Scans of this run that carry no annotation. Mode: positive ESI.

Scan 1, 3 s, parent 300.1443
#mass/charge,Relative
80.9020,7
106.0699,10
128.9173,6
215.0370,20
217.2691,5
237.9231,13
241.2963,7
242.0425,19
259.3210,5
264.3120,5
277.1573,11
282.2999,14
283.2320,71
300.1425,100

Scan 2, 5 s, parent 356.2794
#mass/charge,Relative
81.0677,13
95.0498,8
122.9623,100
140.0096,63
154.1811,17
185.0845,4
199.0629,16
217.2570,5
298.8202,6
325.1918,11
337.9607,10
339.0712,12

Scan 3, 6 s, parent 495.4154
#mass/charge,Relative
122.9435,4
140.0558,56
154.1384,10
342.2592,54
356.2620,84
410.8331,10
412.9239,6
437.0140,4
464.3253,23
495.4133,100

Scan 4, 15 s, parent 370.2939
#mass/charge,Relative
98.0836,10
122.9996,100
154.1388,40
199.0534,28
217.1089,11
339.3023,9

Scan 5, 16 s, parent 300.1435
#mass/charge,Relative
80.9616,45
142.0808,15
183.1187,25
191.1255,12
213.1765,13
227.1378,18
240.9724,24
242.0937,22
258.0082,50
264.1488,33
266.2263,18
280.2473,43
282.1824,71
283.1576,100

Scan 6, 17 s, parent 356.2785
#mass/charge,Relative
122.9999,100
140.0817,59
154.1735,18
185.1463,9
199.1189,11
275.0226,5
311.3582,6
325.2928,5
338.2105,6
339.1901,6

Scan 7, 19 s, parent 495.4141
#mass/charge,Relative
123.0319,7
139.9736,94
154.1148,15
342.1878,76
343.1940,5
356.2222,100
378.8968,5
409.9965,5
412.8879,13
435.0325,6
436.8349,15
459.7557,5
464.3379,35
465.3900,14

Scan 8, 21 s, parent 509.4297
#mass/charge,Relative
123.1165,6
154.0772,31
356.2556,100
357.2595,7
478.3645,29
479.4126,4

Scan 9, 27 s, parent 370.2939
#mass/charge,Relative
81.1153,10
98.1355,12
123.0239,100
149.1343,5
154.0736,41
199.0204,26
217.1031,10
288.7038,4
339.2488,7

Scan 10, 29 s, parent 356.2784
#mass/charge,Relative
81.0382,12
98.1192,6
123.0272,100
140.0735,74
154.1149,29
185.1833,8
199.1791,13
271.0225,5
325.2639,6
338.6949,9
339.4036,5

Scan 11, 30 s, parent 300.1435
#mass/charge,Relative
82.0705,20
93.0531,26
106.0714,36
119.0117,11
190.0944,33
194.2477,11
198.1674,30
237.9220,28
241.0513,31
242.1874,76
255.1662,17
262.9426,30
265.2115,31
283.1874,100

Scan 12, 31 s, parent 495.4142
#mass/charge,Relative
140.0519,67
342.2520,82
356.2540,100
379.0414,7
410.8773,12
413.1390,7
435.0637,5
435.8294,5
436.9968,6
439.1602,6
451.0899,6
464.4832,26
476.7948,8
478.5472,5

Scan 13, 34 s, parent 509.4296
#mass/charge,Relative
154.0243,27
356.1959,100
478.3784,26

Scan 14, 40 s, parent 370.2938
#mass/charge,Relative
81.0712,11
98.0462,8
123.0378,100
154.0911,43
199.1464,26
217.0939,9
339.2483,8

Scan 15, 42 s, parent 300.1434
#mass/charge,Relative
106.0268,11
199.1133,4
200.1800,19
208.2168,12
212.1520,19
213.1078,6
213.8271,5
214.9232,9
222.8772,14
228.1822,10
264.0481,12
282.2094,39
283.2303,100

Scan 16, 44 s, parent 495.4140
#mass/charge,Relative
140.0481,73
154.1420,15
342.2596,52
356.3789,100
357.3717,7
378.8530,4
409.8430,4
434.9416,5
439.4059,4
464.3389,23
477.3412,12
478.4397,4

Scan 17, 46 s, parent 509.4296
#mass/charge,Relative
154.0799,33
356.3085,100
478.3547,31

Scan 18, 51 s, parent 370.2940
#mass/charge,Relative
81.1170,11
98.1064,6
123.0611,100
154.1950,40
199.2276,25
339.2842,11

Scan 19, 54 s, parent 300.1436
#mass/charge,Relative
123.0420,34
164.9373,15
177.1512,13
192.8315,18
199.1404,20
214.1984,12
227.8011,59
231.0747,43
241.0724,17
257.2567,46
261.9877,13
264.2535,100
282.0671,28
283.0545,94

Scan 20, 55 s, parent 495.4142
#mass/charge,Relative
123.0285,6
140.0081,74
154.1127,10
342.2518,58
356.2881,100
358.7520,6
413.8607,8
435.1044,20
439.1993,7
440.4747,5
464.2809,31
465.4140,7
477.1673,9
478.1671,11

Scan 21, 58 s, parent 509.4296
#mass/charge,Relative
154.0954,27
356.2637,100
478.4453,29

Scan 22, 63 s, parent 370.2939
#mass/charge,Relative
81.1088,8
95.0890,4
98.0822,9
123.0193,100
154.1122,46
199.0833,29
217.2097,9
339.2143,8

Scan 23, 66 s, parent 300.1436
#mass/charge,Relative
107.9435,11
169.0965,8
199.0815,9
204.0502,11
229.0987,23
240.9874,32
242.0307,16
245.0986,10
256.9740,26
258.9387,23
261.9775,19
270.1187,19
282.2073,38
283.2556,100

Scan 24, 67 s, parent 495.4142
#mass/charge,Relative
123.0374,11
140.0375,100
154.1111,13
342.2080,62
356.2489,100
357.1891,10
435.0614,5
437.0595,10
449.3972,5
450.8806,7
451.8584,4
464.3186,30
477.1178,10
478.3529,4

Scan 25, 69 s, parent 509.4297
#mass/charge,Relative
122.9636,4
154.0245,28
356.2263,100
478.4230,27

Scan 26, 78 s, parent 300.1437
#mass/charge,Relative
122.8358,21
134.0418,12
157.1887,13
199.0208,14
210.0406,19
226.2220,23
229.0730,13
237.8308,19
240.9171,11
241.9015,23
253.0498,13
256.9949,15
281.8750,15
283.1150,100

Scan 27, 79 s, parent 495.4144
#mass/charge,Relative
123.0460,9
140.0343,87
140.8962,9
154.1100,14
342.3149,81
356.1884,100
357.3989,5
410.9174,9
424.4078,5
464.3461,24
465.5297,6
468.7565,5
476.7894,6
477.8076,14

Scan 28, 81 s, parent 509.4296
#mass/charge,Relative
154.0177,31
356.1859,100
478.3953,30

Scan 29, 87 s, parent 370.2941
#mass/charge,Relative
98.0683,12
123.0278,100
154.0345,38
199.2432,29
203.2616,5
217.2163,6
243.1891,5
339.3437,9

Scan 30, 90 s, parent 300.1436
#mass/charge,Relative
136.1187,25
142.0751,14
182.1050,28
191.1487,18
216.1419,31
221.0851,21
235.9886,21
240.2408,7
242.2736,27
243.0877,35
257.2087,25
276.9502,18
282.1256,88
283.2728,100

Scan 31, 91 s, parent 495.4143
#mass/charge,Relative
123.0419,5
140.0413,62
154.0911,13
342.2388,43
356.3362,100
357.3322,5
436.7962,6
464.3372,23
476.9705,4
477.9728,5

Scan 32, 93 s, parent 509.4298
#mass/charge,Relative
154.0652,21
356.2830,66
478.3742,19
509.4355,100

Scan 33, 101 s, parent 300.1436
#mass/charge,Relative
82.9294,44
140.1628,9
147.0247,10
182.9104,13
185.9891,21
199.1313,23
213.9563,10
215.0307,10
218.0697,32
239.2846,10
241.2339,37
282.2065,98
283.0974,100
285.7264,10

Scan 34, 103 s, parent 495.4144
#mass/charge,Relative
123.0622,5
140.0397,100
154.0947,13
342.2931,57
356.3322,78
371.2109,5
412.9828,19
434.9715,15
437.5114,12
439.0742,12
452.0115,7
464.3626,38
477.1047,7
478.2373,12

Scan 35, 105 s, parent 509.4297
#mass/charge,Relative
154.0102,32
356.1472,100
478.3095,33

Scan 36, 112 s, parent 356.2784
#mass/charge,Relative
81.0832,10
84.0405,5
95.0832,5
98.1082,9
123.0312,100
140.0341,64
154.1485,45
185.0369,4
198.9888,11
296.8810,6
298.9037,8
313.0146,5
325.2465,9

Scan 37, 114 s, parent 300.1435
#mass/charge,Relative
183.1782,50
190.1850,84
196.2201,9
215.0780,13
241.0933,19
243.1258,33
255.2901,8
282.0606,20
283.0593,100
283.8905,7

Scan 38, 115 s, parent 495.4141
#mass/charge,Relative
123.0842,5
140.0269,48
154.1428,6
342.3848,39
356.2871,54
357.3786,3
414.2736,4
439.2177,3
451.0318,4
464.4722,18
476.7899,3
477.5015,3
478.3681,6
495.4132,100

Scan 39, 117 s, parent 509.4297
#mass/charge,Relative
154.0053,29
356.2022,100
478.2645,26

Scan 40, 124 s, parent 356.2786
#mass/charge,Relative
81.0440,15
98.1163,6
123.0517,100
140.0410,81
154.1245,31
154.9408,7
185.0447,11
199.1287,16
216.9597,7
293.0263,5
300.9148,5
325.1532,17
338.3235,8
339.1962,14

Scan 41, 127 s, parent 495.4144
#mass/charge,Relative
123.0208,12
140.0865,91
154.0832,14
315.0488,5
342.2382,72
356.2165,100
410.1205,12
412.8610,14
434.9448,7
439.2734,11
451.0314,6
464.4337,39
465.4198,6
476.9547,15

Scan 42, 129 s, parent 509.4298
#mass/charge,Relative
154.1186,29
356.2336,100
357.3313,4
478.3423,31

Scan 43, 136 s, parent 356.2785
#mass/charge,Relative
80.9991,11
95.1086,8
123.0249,100
137.0933,6
139.9967,83
154.1287,37
185.0419,8
199.1356,17
217.2240,14
266.1823,6
276.9169,8
295.3223,5
298.1339,12
325.2814,15

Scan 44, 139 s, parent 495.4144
#mass/charge,Relative
123.0444,9
140.0034,100
141.1464,5
154.0439,25
306.8389,7
342.1834,64
356.1500,74
357.1696,10
397.0306,5
435.0405,9
450.9719,9
464.4186,23
476.8017,10
478.1855,7

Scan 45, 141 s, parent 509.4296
#mass/charge,Relative
154.0069,25
356.2028,100
478.3672,31

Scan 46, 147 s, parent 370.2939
#mass/charge,Relative
98.1143,7
123.0359,100
154.0889,38
199.0367,19
217.2596,8
283.2745,11
339.2707,9

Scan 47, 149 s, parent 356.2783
#mass/charge,Relative
81.0794,5
122.9967,100
140.0255,68
154.0694,19
185.1552,8
217.0375,4
269.0628,6
296.1002,9
325.2076,10
338.2001,7
339.1935,9

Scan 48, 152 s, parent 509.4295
#mass/charge,Relative
154.0520,31
356.2371,100
478.3426,30

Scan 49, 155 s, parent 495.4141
#mass/charge,Relative
140.0578,100
154.0128,16
342.3049,64
356.2512,96
357.3440,6
412.9544,13
435.2295,7
437.1371,5
439.2483,6
464.2661,27
478.2569,6

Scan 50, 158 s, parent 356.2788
#mass/charge,Relative
123.0155,100
123.9737,6
140.0026,76
154.1622,14
185.1827,13
199.1875,6
217.2236,5
252.1430,5
274.9622,32
325.1378,8
338.3022,17
339.1689,27

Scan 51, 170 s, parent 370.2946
#mass/charge,Relative
81.0119,12
95.0557,7
98.0879,14
123.0171,100
154.0742,40
199.1653,34
203.1252,5
217.1203,10
339.1837,10

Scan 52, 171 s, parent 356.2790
#mass/charge,Relative
81.1083,14
108.0710,4
123.0356,100
153.9628,30
185.2014,5
270.9496,7
275.0309,11
282.2958,12
295.2554,5
297.3273,6
338.3503,6
339.2369,20

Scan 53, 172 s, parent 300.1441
#mass/charge,Relative
138.0240,5
141.1075,7
164.8199,5
178.1659,5
184.0497,5
199.9025,10
228.0860,6
242.2255,14
242.9345,12
254.2305,12
258.2773,23
277.1113,5
283.0551,100
285.1118,8

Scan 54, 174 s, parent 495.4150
#mass/charge,Relative
123.0584,10
140.0284,87
154.1520,10
342.3126,58
343.4101,5
356.2663,100
371.1413,6
413.0334,8
413.9381,5
424.3809,6
436.9414,9
439.2245,7
464.2668,40
465.4310,7

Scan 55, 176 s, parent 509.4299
#mass/charge,Relative
154.0280,28
356.1982,100
478.3482,26

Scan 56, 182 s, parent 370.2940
#mass/charge,Relative
81.1096,11
94.9974,4
98.0984,12
123.0577,100
154.1429,35
199.0764,34
217.1552,12
339.3253,9

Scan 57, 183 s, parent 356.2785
#mass/charge,Relative
81.0392,11
123.0194,98
140.0297,100
154.1583,21
185.1374,15
199.2330,8
314.0999,4
320.6858,4
325.2955,8
339.1763,14
356.2794,54

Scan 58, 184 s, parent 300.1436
#mass/charge,Relative
106.0582,18
183.0858,31
197.1764,16
198.9721,17
203.1070,24
235.1488,16
236.1323,12
241.0347,8
242.0422,29
255.0662,9
262.9401,7
270.2291,12
282.2192,15
283.1506,100

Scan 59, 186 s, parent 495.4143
#mass/charge,Relative
123.1244,10
140.0566,100
154.2032,30
342.2759,69
356.2119,98
357.2812,8
435.0177,7
437.0412,17
439.2206,13
450.9191,11
464.4047,35
465.3076,9
477.3087,25
478.1983,13

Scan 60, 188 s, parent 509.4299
#mass/charge,Relative
154.0991,34
356.2744,100
478.4169,28

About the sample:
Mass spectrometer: LTQ Velos ETD
Method: LC-MS/MS lipidomics, positive mode
Run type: blank
Data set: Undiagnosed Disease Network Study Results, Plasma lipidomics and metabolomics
